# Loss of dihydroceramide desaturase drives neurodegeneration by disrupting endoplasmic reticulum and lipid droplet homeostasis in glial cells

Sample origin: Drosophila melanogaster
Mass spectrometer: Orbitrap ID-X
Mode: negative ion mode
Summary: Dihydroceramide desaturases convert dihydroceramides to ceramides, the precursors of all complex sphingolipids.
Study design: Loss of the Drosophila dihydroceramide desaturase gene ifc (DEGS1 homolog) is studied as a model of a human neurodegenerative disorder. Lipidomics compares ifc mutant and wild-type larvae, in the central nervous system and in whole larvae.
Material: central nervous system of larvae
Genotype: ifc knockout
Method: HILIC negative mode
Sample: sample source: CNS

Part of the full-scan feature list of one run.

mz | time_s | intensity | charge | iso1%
91.022 | 13 | 1.5e5 | - | -
99.020 | 13 | 3.1e4 | - | -
93.009 | 15 | 9.3e4 | - | -
116.928 | 15 | 7.6e4 | - | -
112.985 | 15 | 4.4e4 | - | -
91.030 | 15 | 3.1e4 | - | -
94.980 | 17 | 3.4e5 | - | -
126.905 | 17 | 4.1e4 | - | -
83.025 | 17 | 4.0e4 | - | -
135.945 | 22 | 3.8e4 | - | -
91.030 | 22 | 3.7e4 | 1 | 5
114.936 | 22 | 3.0e4 | - | -
166.054 | 26 | 1.2e5 | - | -
112.985 | 26 | 5.3e4 | - | -
99.020 | 26 | 3.9e4 | - | -
97.041 | 26 | 3.4e4 | - | -
91.022 | 28 | 1.3e5 | 1 | 11
114.936 | 34 | 3.6e4 | - | -
166.054 | 35 | 1.2e5 | 1 | 5
112.985 | 35 | 5.3e4 | - | -
83.025 | 37 | 5.6e4 | - | -
97.041 | 37 | 3.7e4 | 1 | 4
671.448 | 45 | 1.3e5 | 2 | 81
93.009 | 45 | 1.1e5 | - | -
684.454 | 45 | 1.1e5 | 2 | 80
697.463 | 45 | 5.3e4 | 2 | 113
98.025 | 46 | 2.7e4 | - | -
325.184 | 48 | 2.0e6 | 1 | 16
311.169 | 48 | 2.0e6 | 1 | 15
339.200 | 48 | 1.3e6 | 1 | 16
248.080 | 48 | 7.2e5 | 2 | 25
297.153 | 48 | 5.0e5 | 1 | 16
265.148 | 48 | 4.9e5 | 1 | 10
321.174 | 48 | 4.9e5 | - | -
473.283 | 48 | 2.8e5 | 1 | 31
241.072 | 48 | 1.2e5 | 2 | 25
255.088 | 48 | 7.4e4 | - | -
305.179 | 48 | 7.1e4 | - | -
279.164 | 48 | 5.1e4 | - | -
375.034 | 48 | 4.4e4 | - | -
249.078 | 48 | 4.3e4 | - | -
103.040 | 48 | 2.9e4 | - | -
130.087 | 48 | 2.8e4 | - | -
283.264 | 50 | 1.9e7 | 1 | 19
293.176 | 50 | 1.8e6 | 1 | 14
786.529 | 50 | 1.4e6 | 1 | 40
833.519 | 50 | 3.9e5 | 1 | 56
758.498 | 50 | 3.9e5 | 1 | 50
299.259 | 50 | 2.4e5 | - | -
807.503 | 50 | 2.1e5 | 1 | 45
760.512 | 50 | 2.0e5 | 1 | 59
859.535 | 50 | 1.8e5 | 1 | 48
784.513 | 50 | 1.7e5 | 1 | 53
236.106 | 50 | 1.6e5 | - | -
782.499 | 50 | 1.5e5 | 1 | 50
171.138 | 50 | 1.4e5 | - | -
339.327 | 50 | 1.3e5 | - | -
239.129 | 50 | 1.3e5 | - | -
326.270 | 50 | 1.2e5 | - | -
392.761 | 50 | 1.2e5 | 2 | 44
221.155 | 50 | 1.1e5 | - | -
271.228 | 50 | 1.1e5 | - | -
301.015 | 50 | 9.7e4 | - | -
857.520 | 50 | 9.7e4 | 1 | 61
83.025 | 50 | 7.8e4 | - | -
135.945 | 50 | 7.8e4 | - | -
70.816 | 50 | 7.1e4 | - | -
297.243 | 50 | 6.8e4 | - | -
732.482 | 50 | 5.8e4 | - | -
195.139 | 50 | 5.8e4 | - | -
250.145 | 50 | 5.1e4 | - | -
68.014 | 50 | 5.0e4 | - | -
87.393 | 50 | 4.9e4 | - | -
756.481 | 50 | 4.1e4 | - | -
367.358 | 50 | 4.1e4 | - | -
87.392 | 50 | 4.0e4 | - | -
269.139 | 50 | 3.9e4 | - | -
307.192 | 50 | 3.6e4 | - | -
130.931 | 50 | 3.6e4 | - | -
780.479 | 50 | 3.1e4 | - | -
220.147 | 50 | 3.1e4 | - | -
341.269 | 50 | 3.1e4 | - | -
241.181 | 50 | 2.9e4 | - | -
249.150 | 50 | 2.8e4 | - | -
309.171 | 50 | 2.8e4 | - | -
92.025 | 50 | 2.6e4 | - | -
255.233 | 51 | 2.8e7 | 1 | 17
253.218 | 51 | 5.9e6 | 1 | 18
281.249 | 51 | 5.6e6 | 1 | 18
227.202 | 51 | 3.4e6 | 1 | 14
279.233 | 51 | 1.0e6 | 1 | 17
225.186 | 51 | 7.6e5 | 1 | 16
94.981 | 51 | 5.0e5 | - | -
256.232 | 51 | 5.0e5 | - | -
311.296 | 51 | 5.0e5 | 1 | 21
241.218 | 51 | 4.0e5 | 1 | 18
213.186 | 51 | 3.9e5 | - | -
157.122 | 51 | 3.1e5 | 1 | 11
277.217 | 51 | 3.1e5 | 1 | 13
269.249 | 51 | 2.3e5 | 1 | 19
835.535 | 51 | 2.3e5 | 1 | 37
861.550 | 51 | 1.7e5 | 1 | 47
831.504 | 51 | 1.5e5 | 1 | 51
298.239 | 51 | 1.5e5 | - | -
173.494 | 51 | 1.4e5 | - | -
199.168 | 51 | 1.3e5 | - | -
805.487 | 51 | 1.2e5 | 1 | 33
285.126 | 51 | 9.5e4 | - | -
269.212 | 51 | 6.5e4 | - | -
241.145 | 51 | 5.8e4 | - | -
267.233 | 51 | 5.6e4 | - | -
114.936 | 51 | 5.0e4 | - | -
185.153 | 51 | 4.5e4 | - | -
829.487 | 51 | 4.3e4 | - | -
197.155 | 51 | 4.2e4 | - | -
197.082 | 51 | 3.9e4 | - | -
159.102 | 51 | 3.8e4 | - | -
730.466 | 51 | 3.8e4 | - | -
211.018 | 51 | 3.7e4 | - | -
76.970 | 51 | 3.5e4 | - | -
754.465 | 51 | 3.4e4 | - | -
96.970 | 51 | 3.2e4 | - | -
121.041 | 51 | 2.9e4 | - | -
76.970 | 51 | 2.7e4 | - | -
158.127 | 53 | 2.7e5 | - | -
171.102 | 53 | 1.0e5 | - | -
227.129 | 53 | 8.8e4 | - | -
172.142 | 53 | 5.3e4 | - | -
143.107 | 53 | 5.2e4 | - | -
128.035 | 53 | 5.0e4 | - | -
173.118 | 53 | 4.4e4 | - | -
145.087 | 53 | 4.0e4 | - | -
185.118 | 53 | 3.7e4 | - | -
187.096 | 53 | 3.1e4 | - | -
199.134 | 53 | 3.1e4 | - | -
91.022 | 55 | 1.8e5 | - | -
83.025 | 55 | 6.7e4 | - | -
129.092 | 55 | 4.1e4 | - | -
242.176 | 56 | 8.7e4 | - | -
173.082 | 56 | 4.0e4 | - | -
187.098 | 58 | 2.1e5 | - | -
149.061 | 58 | 1.8e5 | - | -
157.087 | 60 | 1.1e5 | - | -
400.307 | 62 | 8.2e6 | 1 | 24
384.312 | 62 | 7.7e6 | 1 | 28
357.301 | 62 | 5.3e6 | 1 | 17
403.306 | 62 | 3.5e6 | 1 | 23
283.257 | 62 | 3.2e6 | 1 | 12
716.524 | 62 | 2.3e6 | 1 | 39
417.322 | 62 | 1.9e6 | 1 | 39
401.291 | 62 | 1.4e6 | - | -
375.312 | 62 | 1.2e6 | 1 | 18
742.539 | 62 | 1.2e6 | 1 | 46
714.508 | 62 | 1.2e6 | 1 | 52
393.278 | 62 | 1.1e6 | 1 | 23
688.492 | 62 | 1.0e6 | 1 | 37
173.495 | 62 | 7.7e5 | - | -
281.249 | 62 | 7.4e5 | 1 | 19
94.981 | 62 | 7.2e5 | - | -
239.060 | 62 | 7.2e5 | - | -
165.041 | 62 | 6.6e5 | - | -
311.296 | 62 | 6.5e5 | 1 | 21
223.028 | 62 | 6.4e5 | - | -
313.079 | 62 | 5.1e5 | - | -
697.292 | 62 | 4.8e5 | 1 | 38
205.159 | 62 | 4.8e5 | 1 | 23
255.227 | 62 | 4.7e5 | - | -
283.252 | 62 | 4.6e5 | - | -
70.816 | 62 | 4.2e5 | - | -
686.477 | 62 | 4.2e5 | 1 | 61
712.493 | 62 | 3.4e5 | 1 | 15
740.524 | 62 | 3.4e5 | - | -
404.301 | 62 | 2.9e5 | - | -
91.022 | 62 | 2.7e5 | - | -
702.545 | 62 | 2.4e5 | - | -
339.327 | 62 | 2.4e5 | - | -
326.270 | 62 | 2.2e5 | - | -
689.560 | 62 | 2.1e5 | - | -
443.248 | 62 | 2.0e5 | - | -
166.054 | 62 | 2.0e5 | - | -
538.522 | 62 | 2.0e5 | - | -
300.182 | 62 | 2.0e5 | - | -
730.576 | 62 | 1.9e5 | - | -
375.185 | 62 | 1.8e5 | - | -
240.059 | 62 | 1.8e5 | - | -
126.905 | 62 | 1.8e5 | - | -
254.221 | 62 | 1.8e5 | - | -
591.393 | 62 | 1.7e5 | - | -
373.045 | 62 | 1.6e5 | - | -
607.388 | 62 | 1.6e5 | - | -
655.421 | 62 | 1.6e5 | - | -
245.007 | 62 | 1.5e5 | - | -
166.040 | 62 | 1.4e5 | - | -
157.050 | 62 | 1.4e5 | - | -
165.038 | 62 | 1.2e5 | - | -
224.028 | 62 | 1.1e5 | - | -
223.025 | 62 | 1.1e5 | - | -
173.118 | 62 | 1.1e5 | - | -
314.078 | 62 | 1.0e5 | - | -
243.160 | 62 | 8.6e4 | - | -
